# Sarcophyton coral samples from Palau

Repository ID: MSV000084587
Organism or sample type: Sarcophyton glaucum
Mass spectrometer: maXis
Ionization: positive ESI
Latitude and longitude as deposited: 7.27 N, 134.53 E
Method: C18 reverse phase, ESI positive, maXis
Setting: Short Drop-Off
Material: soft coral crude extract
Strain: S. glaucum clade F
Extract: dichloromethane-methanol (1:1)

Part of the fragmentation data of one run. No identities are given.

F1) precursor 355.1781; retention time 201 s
79.0193 (30); 91.0213 (27); 95.0538 (40); 105.0386 (55); 109.0346 (28); 119.0570 (45); 131.0587 (30); 133.0744 (40); 137.0320 (25); 145.0736 (35); 147.0922 (38); 149.0748 (39); 155.0290 (26); 157.0775 (24); 159.0924 (36); 161.0728 (81); 165.0007 (39); 169.0770 (82); 173.0732 (45); 181.0819 (29); 197.0741 (24); 203.0836 (29); 211.1296 (24); 215.0412 (29); 243.0347 (28); 250.0471 (24); 257.1385 (39); 258.1382 (25); 263.0064 (24); 297.1344 (708); 298.1354 (145); 315.1426 (23); 327.1879 (23); 339.1785 (45); 353.1601 (158); 355.1791 (1000)

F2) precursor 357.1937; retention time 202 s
90.9424 (42); 107.0183 (34); 107.0551 (36); 109.0706 (43); 117.0397 (38); 119.0592 (41); 123.0556 (31); 128.1140 (33); 131.0566 (53); 133.0744 (62); 143.0593 (68); 145.0733 (56); 147.0583 (67); 147.0908 (32); 155.0626 (40); 156.0691 (34); 157.0794 (63); 171.0943 (41); 172.0676 (34); 173.0744 (69); 177.1044 (31); 193.0755 (31); 207.0954 (46); 209.1141 (63); 211.1310 (39); 213.1277 (37); 283.1522 (31); 297.1314 (146); 298.1375 (86); 299.1534 (41); 299.1837 (43); 318.2036 (35); 339.1791 (33); 355.1748 (330); 355.2178 (41); 357.1950 (1000)

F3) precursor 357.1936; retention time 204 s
91.0229 (25); 93.0373 (34); 105.0401 (38); 107.0563 (26); 119.0562 (38); 130.9779 (24); 133.0385 (38); 133.0748 (42); 145.0380 (28); 145.0760 (64); 155.0629 (24); 157.0780 (50); 159.0546 (32); 161.0328 (26); 161.0752 (62); 163.0516 (43); 174.8816 (25); 193.0847 (29); 199.0919 (31); 213.1046 (27); 217.1001 (37); 219.0784 (41); 231.1156 (24); 233.0894 (29); 257.1409 (24); 259.0732 (30); 297.1293 (78); 297.1693 (46); 299.1537 (24); 327.1767 (29); 339.1849 (33); 341.2060 (43); 355.1801 (222); 355.2791 (27); 357.1943 (1000)

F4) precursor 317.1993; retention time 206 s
81.0365 (342); 91.0219 (351); 93.0375 (415); 105.0390 (715); 107.0558 (539); 109.0695 (215); 117.0399 (255); 119.0563 (898); 121.0732 (525); 123.0523 (251); 131.0576 (621); 133.0741 (952); 135.0541 (479); 135.0899 (296); 143.0595 (535); 145.0752 (1000); 147.0542 (266); 147.0897 (444); 149.0707 (294); 155.0606 (334); 157.0770 (687); 159.0560 (293); 159.0926 (567); 161.0725 (614); 161.1111 (257); 163.0878 (233); 169.0780 (348); 171.0935 (323); 173.0751 (228); 173.1104 (538); 175.0889 (270); 183.0938 (491); 185.1119 (548); 197.1108 (387); 213.1448 (224); 225.1482 (222)

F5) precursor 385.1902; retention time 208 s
79.0195 (53); 95.0157 (44); 105.0381 (52); 145.0760 (88); 159.0589 (45); 161.0700 (51); 169.0794 (38); 176.0551 (38); 183.0926 (81); 185.0280 (39); 187.1250 (61); 189.0803 (45); 213.1063 (42); 223.0560 (48); 269.0691 (38); 342.1983 (39); 355.1721 (56); 367.1794 (54); 383.1636 (64); 385.1910 (1000)

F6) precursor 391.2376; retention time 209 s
93.0382 (88); 105.0393 (85); 119.0541 (75); 123.0893 (60); 143.0609 (116); 147.0579 (100); 148.9958 (62); 151.0527 (94); 157.0777 (83); 159.0965 (95); 161.0742 (93); 163.0526 (108); 169.0814 (68); 171.0906 (83); 177.0689 (185); 183.0953 (71); 190.0428 (70); 199.0919 (88); 199.1260 (81); 203.0862 (97); 213.0248 (67); 215.0526 (61); 215.0894 (79); 227.1251 (62); 277.1386 (82); 291.0793 (60); 301.1650 (83); 313.1589 (63); 329.1642 (82); 329.2336 (229); 331.1780 (140); 333.1947 (68); 357.1435 (67); 389.1890 (133); 389.2239 (239); 391.2359 (1000)

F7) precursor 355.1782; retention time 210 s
91.0207 (10); 93.0390 (19); 105.0387 (12); 107.0551 (14); 121.0710 (9); 123.0518 (9); 129.0450 (10); 131.0591 (15); 133.0720 (13); 138.9800 (9); 142.0526 (13); 142.9920 (9); 144.0661 (12); 145.0770 (30); 149.0703 (12); 157.0768 (13); 161.0701 (11); 162.0766 (8); 169.0802 (14); 171.0954 (18); 173.1071 (13); 175.0547 (11); 185.0748 (15); 187.0890 (12); 193.0336 (9); 195.0989 (17); 197.0285 (15); 203.0380 (9); 203.1264 (9); 221.1169 (13); 231.0935 (10); 311.1504 (13); 325.1707 (12); 337.1685 (26); 353.1566 (10); 355.1781 (1000)

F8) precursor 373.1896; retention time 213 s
105.0372 (100); 109.0711 (81); 121.0702 (94); 130.9726 (130); 133.0734 (91); 147.0546 (100); 157.0414 (87); 157.0830 (102); 169.0786 (94); 171.0958 (93); 173.0729 (76); 181.0792 (85); 187.0880 (93); 189.0640 (93); 203.0870 (96); 211.1317 (87); 247.9168 (88); 259.0859 (79); 265.9292 (80); 271.9238 (88); 285.1724 (85); 297.9773 (98); 325.1626 (100); 337.1710 (76); 341.1669 (121); 353.9522 (105); 355.1803 (136); 355.9438 (143); 371.1716 (535); 371.2156 (118); 373.1892 (1000)

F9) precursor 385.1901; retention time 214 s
107.0509 (54); 119.0575 (56); 121.0378 (56); 131.0583 (44); 135.0525 (47); 147.0925 (53); 149.0352 (43); 149.0724 (51); 160.0607 (49); 163.0862 (45); 171.0922 (67); 191.0163 (46); 215.0883 (49); 227.0931 (45); 301.1247 (42); 301.1653 (60); 310.1393 (50); 325.1996 (76); 329.1418 (54); 335.0853 (49); 342.2076 (48); 345.2311 (71); 353.1622 (62); 355.1791 (112); 367.1721 (66); 369.1732 (49); 383.1747 (59); 383.2131 (54); 385.1898 (1000)

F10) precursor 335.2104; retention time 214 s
91.0213 (231); 93.0384 (276); 95.0524 (233); 105.0406 (488); 107.0547 (466); 109.0352 (241); 109.0718 (242); 119.0570 (560); 123.0513 (184); 123.0883 (183); 131.0583 (397); 133.0740 (741); 135.0538 (320); 143.0594 (454); 145.0754 (482); 147.0585 (184); 147.0903 (327); 149.0714 (672); 151.0861 (212); 157.0770 (417); 159.0934 (334); 161.0723 (643); 161.1105 (243); 163.0508 (181); 165.0677 (1000); 169.0782 (199); 171.0943 (303); 173.1081 (224); 175.0881 (557); 177.0688 (280); 179.0857 (237); 183.0959 (197); 189.0682 (231); 189.1067 (278); 197.1130 (221); 203.0856 (415)

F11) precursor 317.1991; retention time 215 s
81.0359 (297); 91.0217 (369); 93.0379 (592); 95.0534 (423); 105.0390 (838); 107.0549 (684); 109.0349 (318); 119.0571 (1000); 121.0725 (615); 131.0586 (847); 133.0730 (902); 135.0533 (511); 135.0909 (294); 142.0514 (267); 143.0591 (581); 145.0752 (878); 147.0548 (373); 147.0905 (547); 149.0705 (467); 156.0669 (314); 157.0771 (859); 159.0938 (592); 161.0717 (855); 161.1094 (388); 165.0664 (715); 169.0791 (667); 171.0936 (740); 173.0728 (492); 173.1099 (774); 175.0897 (647); 177.0681 (305); 185.1108 (511); 197.1114 (310); 199.0925 (321); 209.1125 (279); 299.1878 (300)

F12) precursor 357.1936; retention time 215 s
97.0327 (43); 105.0392 (67); 107.0550 (71); 109.0344 (59); 113.0670 (41); 119.0573 (57); 131.0562 (59); 133.0738 (73); 142.0516 (62); 143.0605 (78); 145.0740 (58); 157.0792 (49); 161.0695 (52); 169.0780 (78); 171.0549 (47); 175.0883 (65); 183.0947 (73); 189.1064 (69); 195.0936 (51); 197.1129 (60); 199.0916 (59); 203.0037 (42); 209.1129 (71); 211.0505 (54); 215.1155 (41); 251.1617 (56); 283.1550 (67); 297.1685 (81); 315.1865 (57); 316.2193 (40); 327.1822 (64); 337.1668 (41); 339.1776 (63); 341.2000 (49); 355.1773 (1000); 357.1935 (856)

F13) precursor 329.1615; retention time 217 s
93.0402 (134); 95.0523 (114); 105.0380 (172); 119.0555 (146); 121.0355 (86); 121.0732 (124); 131.0567 (105); 133.0732 (208); 135.0518 (108); 137.0689 (79); 143.0593 (226); 145.0744 (127); 149.0685 (64); 155.0614 (105); 156.0680 (100); 159.0564 (87); 159.0960 (106); 161.0721 (89); 171.0936 (164); 173.1106 (120); 175.0888 (83); 177.0653 (65); 181.0815 (91); 183.0941 (125); 185.0748 (95); 185.1131 (108); 187.1285 (63); 195.0970 (114); 199.1291 (92); 201.1066 (114); 203.0845 (72); 229.1042 (67); 235.1333 (105); 269.1759 (69); 327.2170 (92); 329.1596 (1000)

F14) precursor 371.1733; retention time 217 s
84.9263 (86); 97.0344 (59); 100.9379 (65); 107.0555 (50); 109.0721 (73); 142.0519 (54); 155.0122 (56); 157.9812 (50); 159.0915 (70); 161.0720 (63); 185.0725 (60); 227.0921 (63); 247.9169 (66); 271.9203 (73); 276.9701 (92); 301.1620 (58); 327.1421 (108); 339.1793 (59); 353.9428 (61); 355.1726 (73); 369.1597 (63); 369.1973 (259); 371.1729 (1000)

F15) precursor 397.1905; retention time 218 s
93.0380 (66); 97.0552 (60); 107.0538 (54); 114.0738 (117); 121.0360 (66); 123.0508 (61); 131.0589 (79); 133.0743 (62); 144.0635 (69); 145.0793 (61); 159.0952 (69); 173.1148 (60); 183.9316 (62); 184.1095 (119); 208.1853 (166); 209.1916 (91); 224.0968 (57); 228.0114 (51); 237.0670 (58); 271.0679 (50); 312.8991 (66); 319.1495 (68); 331.2057 (53); 337.1634 (121); 339.1439 (119); 339.1841 (141); 355.1804 (84); 356.1847 (61); 357.1926 (81); 382.1866 (53); 393.9649 (70); 394.2885 (173); 395.2075 (118); 395.2906 (92); 397.1906 (1000)

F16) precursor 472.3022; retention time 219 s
139.0472 (22); 152.0423 (25); 166.0596 (24); 249.2027 (47); 251.1789 (22); 307.2426 (21); 308.2562 (30); 337.2600 (62); 392.3064 (78); 393.3119 (28); 408.3006 (1000); 409.3042 (292); 410.3082 (41); 457.2779 (34); 472.3019 (887)

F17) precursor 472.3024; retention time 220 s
107.0543 (23); 109.0343 (29); 124.0079 (29); 136.0514 (23); 140.0432 (27); 155.0579 (23); 159.0913 (24); 166.0630 (53); 167.0791 (44); 175.1277 (56); 179.0105 (23); 215.0853 (25); 223.1333 (25); 242.1946 (50); 249.2045 (95); 257.0516 (22); 265.1930 (43); 277.9673 (24); 307.2426 (27); 317.1335 (26); 327.1512 (30); 328.2472 (24); 337.2616 (103); 354.9707 (29); 364.2705 (34); 392.3063 (153); 393.3104 (40); 394.2846 (23); 407.1351 (23); 408.3019 (1000); 409.3019 (244); 410.3096 (63); 411.1482 (25); 413.1813 (32); 457.2821 (58); 472.3012 (790)

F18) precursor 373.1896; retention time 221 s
107.0556 (97); 121.0703 (82); 131.0583 (124); 133.0736 (114); 143.0619 (114); 145.0760 (99); 157.0732 (173); 162.0391 (88); 171.0930 (101); 173.0728 (168); 191.9374 (78); 195.0961 (128); 197.1122 (93); 209.1103 (95); 229.9073 (76); 243.0825 (80); 251.1659 (97); 267.1576 (91); 295.1541 (130); 306.9876 (83); 317.1602 (522); 327.1430 (89); 327.9514 (79); 329.1631 (115); 355.1842 (154); 371.1731 (384); 373.1891 (1000)

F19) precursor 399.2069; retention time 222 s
107.0181 (17); 110.0675 (18); 115.9291 (53); 119.0568 (17); 121.0714 (19); 139.0843 (17); 149.0735 (51); 157.0725 (20); 161.0709 (22); 171.0949 (25); 173.0243 (18); 173.0766 (29); 179.0155 (17); 195.0956 (16); 206.9105 (18); 208.1076 (20); 243.1234 (17); 259.0655 (16); 279.1572 (22); 337.1686 (112); 338.1789 (29); 339.1832 (224); 340.1859 (64); 341.1309 (16); 341.1621 (16); 341.1949 (25); 354.2083 (19); 355.1758 (33); 359.1752 (16); 369.1546 (22); 369.1931 (24); 370.1960 (29); 379.1788 (20); 383.2117 (54); 397.1912 (283); 399.2058 (1000)

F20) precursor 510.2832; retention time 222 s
105.0380 (39); 117.0383 (42); 129.0415 (39); 131.0574 (57); 145.0766 (83); 159.0951 (71); 166.0630 (186); 173.1095 (45); 185.0853 (40); 194.0980 (36); 195.0970 (35); 213.1423 (33); 227.1582 (56); 234.1266 (121); 237.1424 (44); 247.1345 (38); 255.1574 (50); 263.0750 (36); 268.1093 (71); 304.1836 (34); 347.2044 (44); 355.1474 (52); 375.1760 (36); 386.2608 (515); 387.2640 (130); 391.1649 (34); 435.2342 (39); 446.2814 (995); 447.2840 (348); 448.2874 (48); 450.2613 (113); 451.2510 (54); 452.2754 (36); 495.2538 (52); 496.2570 (40); 510.2826 (1000)

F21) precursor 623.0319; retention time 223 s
289.9302 (50); 290.9149 (44); 291.9262 (37); 331.9423 (94); 351.9515 (81); 373.9564 (43); 393.9631 (178); 413.9702 (118); 415.9656 (100); 455.9811 (153); 457.9791 (47); 475.9897 (175); 477.9851 (304); 540.0037 (813); 541.0065 (89); 558.0149 (277); 623.0315 (1000)

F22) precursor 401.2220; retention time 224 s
93.0367 (18); 95.0523 (21); 115.9303 (17); 119.0574 (19); 131.9480 (16); 134.0820 (17); 135.0518 (19); 143.0579 (20); 145.0769 (26); 147.0923 (21); 156.0682 (15); 165.0637 (17); 173.1081 (19); 175.0916 (32); 194.9156 (16); 195.0944 (20); 229.0571 (17); 235.0876 (22); 243.1189 (20); 279.0751 (15); 290.1250 (15); 339.1819 (117); 340.1852 (63); 341.2044 (48); 343.2083 (16); 357.1595 (25); 359.2092 (16); 371.1487 (18); 371.1778 (30); 383.2136 (107); 384.2211 (23); 391.1739 (16); 398.1980 (24); 399.1332 (17); 399.2057 (469); 401.2226 (1000)

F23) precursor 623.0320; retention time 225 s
269.9216 (46); 289.9300 (65); 290.9141 (43); 331.9423 (93); 351.9500 (82); 373.9564 (36); 393.9625 (182); 395.9591 (35); 413.9696 (107); 415.9662 (119); 455.9823 (157); 457.9800 (53); 475.9892 (178); 477.9841 (293); 540.0031 (809); 541.0052 (102); 558.0139 (262); 623.0315 (1000)

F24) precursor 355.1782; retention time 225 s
79.0165 (18); 81.0350 (25); 105.0380 (37); 107.0570 (27); 117.0405 (28); 119.0547 (26); 123.0889 (18); 133.0738 (21); 147.0515 (18); 147.0929 (16); 149.0264 (19); 161.0742 (23); 163.0183 (18); 163.0535 (21); 171.0965 (18); 173.1088 (16); 175.1256 (23); 177.1014 (18); 181.0169 (21); 181.0765 (17); 188.8983 (18); 195.0956 (16); 197.1111 (17); 221.1121 (16); 223.1319 (17); 243.1164 (15); 247.0916 (15); 247.1235 (19); 250.1161 (29); 285.0487 (16); 294.2075 (18); 297.1726 (19); 314.1988 (29); 315.1840 (17); 339.1776 (19); 355.1773 (1000)

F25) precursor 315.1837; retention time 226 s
91.0213 (359); 93.0381 (310); 105.0390 (621); 107.0551 (654); 117.0407 (302); 119.0561 (579); 121.0727 (248); 131.0575 (607); 133.0741 (743); 135.0533 (458); 143.0594 (520); 145.0754 (575); 147.0557 (471); 147.0909 (375); 149.0702 (373); 155.0607 (431); 156.0695 (240); 157.0778 (405); 159.0929 (472); 161.0719 (751); 163.0520 (1000); 169.0789 (343); 171.0945 (487); 175.0512 (286); 175.0888 (367); 177.0692 (548); 181.0795 (270); 183.0945 (414); 185.1113 (241); 187.0912 (287); 189.1055 (335); 195.0952 (244); 199.0922 (296); 209.1139 (286); 211.1283 (438); 217.1016 (236)

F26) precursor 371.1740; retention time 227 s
187.0160 (22); 188.0227 (122); 227.0863 (32); 311.1501 (71); 325.1296 (1000); 326.1329 (135); 339.1463 (230); 340.1508 (45); 353.1622 (35); 371.1727 (47)

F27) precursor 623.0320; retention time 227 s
289.9301 (44); 331.9427 (84); 351.9504 (55); 393.9634 (152); 395.9575 (36); 413.9689 (103); 415.9665 (116); 455.9819 (135); 457.9788 (49); 475.9889 (171); 477.9846 (310); 540.0037 (790); 541.0065 (90); 558.0146 (247); 623.0320 (1000)

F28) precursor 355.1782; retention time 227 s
91.0218 (87); 105.0389 (160); 107.0555 (87); 119.0580 (128); 121.0731 (81); 131.0588 (151); 133.0745 (54); 143.0611 (113); 145.0756 (141); 147.0538 (117); 147.0920 (54); 151.0492 (134); 155.0606 (83); 157.0768 (154); 159.0558 (86); 161.0713 (55); 163.0507 (59); 169.0776 (111); 171.0919 (131); 181.0777 (116); 183.0946 (125); 185.1103 (55); 193.0807 (65); 195.0964 (115); 197.1137 (114); 199.0890 (57); 201.1086 (91); 209.1143 (133); 215.1258 (98); 221.1131 (58); 223.1293 (68); 237.1468 (62); 251.1634 (129); 269.1754 (66); 353.1635 (90); 355.1783 (1000)

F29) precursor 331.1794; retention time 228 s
95.0532 (434); 105.0393 (521); 107.0548 (555); 119.0561 (656); 129.0425 (336); 131.0583 (538); 133.0734 (1000); 135.0527 (381); 143.0605 (688); 145.0759 (625); 149.0706 (463); 157.0757 (909); 159.0568 (472); 159.0932 (660); 161.0722 (368); 169.0788 (540); 170.0849 (406); 171.0942 (938); 173.0736 (689); 175.0519 (364); 177.0684 (690); 183.0960 (387); 185.0753 (507); 185.1098 (531); 187.0874 (362); 189.0707 (490); 197.1106 (518); 199.0916 (643); 201.1068 (528); 209.1137 (509); 211.1278 (495); 213.1079 (582); 227.1245 (701); 229.1032 (476); 255.1201 (562); 313.1707 (471)

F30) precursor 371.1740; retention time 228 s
79.0196 (21); 93.0367 (30); 109.0694 (27); 119.0552 (25); 131.0585 (43); 188.0228 (117); 189.0311 (24); 227.0848 (57); 247.9135 (21); 255.0820 (24); 311.1497 (74); 313.1238 (31); 325.1296 (1000); 326.1309 (128); 327.1371 (32); 337.1673 (64); 339.1447 (201); 340.1499 (25); 353.1608 (47); 355.1764 (35); 369.1614 (42); 369.1957 (100); 371.1722 (137)

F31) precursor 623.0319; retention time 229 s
289.9303 (50); 331.9426 (101); 351.9508 (64); 393.9634 (168); 413.9705 (122); 415.9657 (106); 455.9825 (146); 457.9769 (43); 475.9885 (177); 477.9849 (281); 478.9835 (38); 540.0035 (881); 541.0071 (82); 558.0154 (245); 623.0320 (1000)

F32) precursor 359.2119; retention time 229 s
93.0369 (133); 105.0390 (208); 119.0560 (216); 121.0362 (229); 121.0720 (326); 131.0578 (194); 133.0743 (180); 143.0595 (265); 145.0752 (324); 147.0547 (164); 151.0500 (104); 155.0610 (390); 156.0681 (140); 157.0768 (263); 159.0558 (116); 159.0923 (219); 169.0784 (323); 171.0942 (183); 173.1101 (147); 181.0786 (113); 182.0864 (253); 183.0943 (270); 185.1111 (155); 187.0911 (104); 195.0961 (231); 197.1117 (1000); 198.1158 (187); 209.1118 (95); 211.1277 (89); 215.1246 (287); 221.1126 (112); 223.1296 (89); 225.1079 (103); 281.1759 (140); 283.1549 (90); 357.1924 (196)

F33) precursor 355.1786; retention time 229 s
93.0379 (94); 105.0378 (205); 107.0546 (192); 119.0554 (76); 121.0720 (85); 131.0574 (188); 133.0741 (128); 143.0604 (146); 145.0766 (175); 147.0534 (84); 149.0707 (100); 151.0496 (132); 153.0460 (75); 155.0611 (233); 156.0708 (74); 157.0771 (166); 159.0939 (175); 167.0625 (90); 169.0787 (206); 171.0562 (94); 171.0933 (181); 181.0797 (187); 182.0853 (90); 183.0938 (215); 195.0962 (178); 197.1127 (322); 199.0919 (128); 207.0939 (104); 209.1117 (118); 211.1286 (74); 223.1295 (102); 251.1647 (197); 279.1581 (84); 339.1881 (99); 353.1607 (293); 355.1788 (1000)

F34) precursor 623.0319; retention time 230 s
289.9291 (41); 290.9144 (38); 331.9430 (84); 351.9499 (76); 353.9457 (41); 373.9560 (35); 393.9623 (166); 413.9701 (125); 415.9660 (119); 455.9829 (155); 457.9763 (61); 475.9885 (183); 477.9848 (319); 478.9850 (35); 540.0038 (855); 541.0070 (84); 558.0146 (273); 623.0319 (1000)

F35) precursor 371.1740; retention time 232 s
81.0359 (21); 105.0382 (27); 119.0563 (22); 133.0746 (26); 159.0930 (24); 188.0240 (83); 203.1227 (30); 227.0833 (48); 255.0824 (21); 311.1479 (128); 325.1291 (1000); 326.1321 (155); 327.1447 (21); 339.1465 (204); 340.1490 (20); 353.1635 (63); 354.1638 (20); 369.1944 (51); 371.1750 (93)

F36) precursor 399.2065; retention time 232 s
105.0400 (13); 107.0542 (11); 119.0563 (20); 121.0737 (16); 131.0589 (11); 133.0739 (15); 143.0603 (10); 145.0752 (14); 147.0913 (8); 157.0768 (14); 159.0545 (7); 159.0933 (14); 161.0735 (8); 169.0755 (8); 171.0932 (10); 173.0709 (11); 183.0969 (14); 187.1267 (7); 195.0966 (8); 197.1116 (28); 215.1236 (11); 229.1041 (9); 253.1793 (12); 321.1697 (118); 322.1750 (29); 337.1700 (9); 339.1814 (73); 340.1881 (12); 341.1938 (8); 357.1949 (12); 369.1969 (8); 371.2044 (11); 381.1946 (214); 382.1989 (37); 397.1921 (8); 399.2060 (1000)

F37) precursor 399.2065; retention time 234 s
105.0386 (9); 111.0508 (9); 115.9310 (9); 119.0561 (9); 121.0710 (13); 133.0744 (12); 143.0589 (11); 145.0761 (13); 147.0934 (19); 149.0700 (8); 155.0617 (11); 157.0767 (19); 159.0548 (9); 159.0926 (16); 161.1085 (8); 171.0943 (13); 173.1111 (15); 181.0807 (8); 185.1109 (8); 195.0962 (10); 197.1107 (31); 215.1235 (19); 229.1020 (12); 253.1789 (10); 299.1889 (10); 321.1715 (153); 322.1757 (22); 337.1652 (8); 339.1806 (97); 340.1859 (15); 357.1968 (13); 371.2104 (16); 381.1946 (267); 382.1974 (69); 383.1972 (15); 399.2061 (1000)

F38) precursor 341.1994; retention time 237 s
84.0454 (42); 91.0218 (47); 105.0384 (49); 112.9623 (35); 119.0560 (56); 130.0608 (117); 135.0513 (46); 143.0587 (55); 145.0747 (105); 157.0746 (47); 159.0925 (38); 163.0487 (38); 165.0473 (85); 171.0937 (57); 175.0904 (42); 183.1001 (42); 185.1109 (71); 195.0931 (55); 197.1127 (86); 199.1314 (39); 221.1163 (41); 228.0969 (38); 233.1216 (57); 250.9050 (37); 271.1553 (38); 285.2090 (35); 300.0928 (44); 339.1824 (496); 341.1981 (1000)

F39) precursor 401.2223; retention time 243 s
115.9280 (32); 321.1686 (36); 329.1701 (29); 339.1797 (135); 340.1855 (30); 341.1937 (32); 353.1982 (59); 354.1972 (28); 369.1942 (47); 371.2097 (471); 372.2135 (100); 398.2346 (1000); 399.2372 (968); 401.2215 (867)

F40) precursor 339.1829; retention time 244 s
81.0360 (18); 91.0204 (19); 93.0281 (22); 105.0391 (40); 109.0358 (21); 109.0725 (33); 117.0393 (45); 119.0569 (27); 121.0387 (22); 121.0757 (48); 125.0659 (21); 131.0606 (19); 133.0769 (26); 135.0542 (23); 135.0907 (27); 144.0716 (19); 145.0745 (47); 147.0907 (28); 149.0689 (17); 151.0885 (21); 157.0776 (28); 159.0925 (28); 161.0742 (25); 165.0660 (19); 169.0983 (17); 171.0918 (26); 173.1117 (21); 179.0513 (27); 188.8981 (20); 223.1226 (17); 262.9150 (21); 279.1060 (22); 321.1667 (23); 337.1517 (24); 339.1824 (1000)
